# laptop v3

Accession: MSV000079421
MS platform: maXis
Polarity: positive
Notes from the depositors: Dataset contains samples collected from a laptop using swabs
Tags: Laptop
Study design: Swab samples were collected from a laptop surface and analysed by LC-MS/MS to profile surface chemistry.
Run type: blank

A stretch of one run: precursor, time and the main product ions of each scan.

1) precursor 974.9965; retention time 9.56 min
158.9953 300
226.9957 999
287.0459 90
362.9943 274
430.9951 276
465.3140 121
498.9925 149
567.0114 72
635.0004 85
635.0664 75

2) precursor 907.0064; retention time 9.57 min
226.9967 911
362.9951 680
430.9970 999
498.9937 445
537.4766 155
566.9979 538
634.9818 477
702.9980 223
771.0049 214
771.0268 203

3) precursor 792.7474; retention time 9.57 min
158.9930 176
226.9941 206
266.0075 92
362.9946 92
745.9373 97
756.6782 134
757.1775 119
757.6915 231
789.7447 126
792.7437 999

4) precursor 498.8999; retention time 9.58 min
46.0529 157
46.9996 138
150.9727 144
158.9654 531
162.9426 146
203.9014 135
226.9499 999
309.2767 133
384.2086 138
496.3301 162

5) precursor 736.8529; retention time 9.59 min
158.9629 214
226.9515 999
329.2403 156
362.9291 330
363.9301 119
365.1314 314
367.1326 113
430.9045 282
465.2169 116
702.8624 128

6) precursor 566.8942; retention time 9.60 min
158.9664 414
203.9058 52
215.1007 52
226.9542 999
227.9540 107
436.9652 56
478.3153 55
564.6091 55
565.1330 76
565.3641 99

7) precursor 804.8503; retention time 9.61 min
158.9653 96
226.9522 999
294.9407 83
362.9310 341
430.9152 408
498.9037 120
566.8950 190
634.8820 81
702.8631 81
802.6025 92

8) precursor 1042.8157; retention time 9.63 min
226.9549 999
362.9300 607
430.9182 937
498.9038 525
566.8940 506
634.8795 442
702.8672 636
770.8463 609
838.8480 335
906.8380 313

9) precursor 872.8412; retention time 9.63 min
158.9667 322
226.9553 999
294.9377 117
362.9309 493
430.9158 672
498.9047 185
566.8856 198
634.8893 272
702.8713 270
838.8457 163

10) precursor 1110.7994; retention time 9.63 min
226.9534 999
362.9303 526
430.9177 480
498.9033 256
566.8957 266
634.8814 281
702.8708 308
838.8402 320
906.8300 236
1042.7994 208

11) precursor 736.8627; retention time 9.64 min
158.9677 394
226.9543 999
362.9308 489
363.9313 181
365.1405 725
366.1448 190
430.9154 484
465.2138 288
498.9094 238
634.8861 244

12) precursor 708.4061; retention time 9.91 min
337.1039 999
337.1907 65
338.1040 198
365.1446 113
366.1335 94
393.2935 64
394.3038 82
547.2552 61
582.6841 75
598.1741 64

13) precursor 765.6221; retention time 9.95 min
162.0842 64
261.1773 69
281.1690 128
330.0620 67
393.2995 999
394.3006 515
395.3119 255
471.1516 65
576.6199 79
657.8354 67

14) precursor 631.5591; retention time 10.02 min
108.8654 167
182.9451 177
259.1891 164
261.1681 999
262.1680 244
337.1897 164
355.3134 164
393.3839 314
483.9383 174
521.4112 184
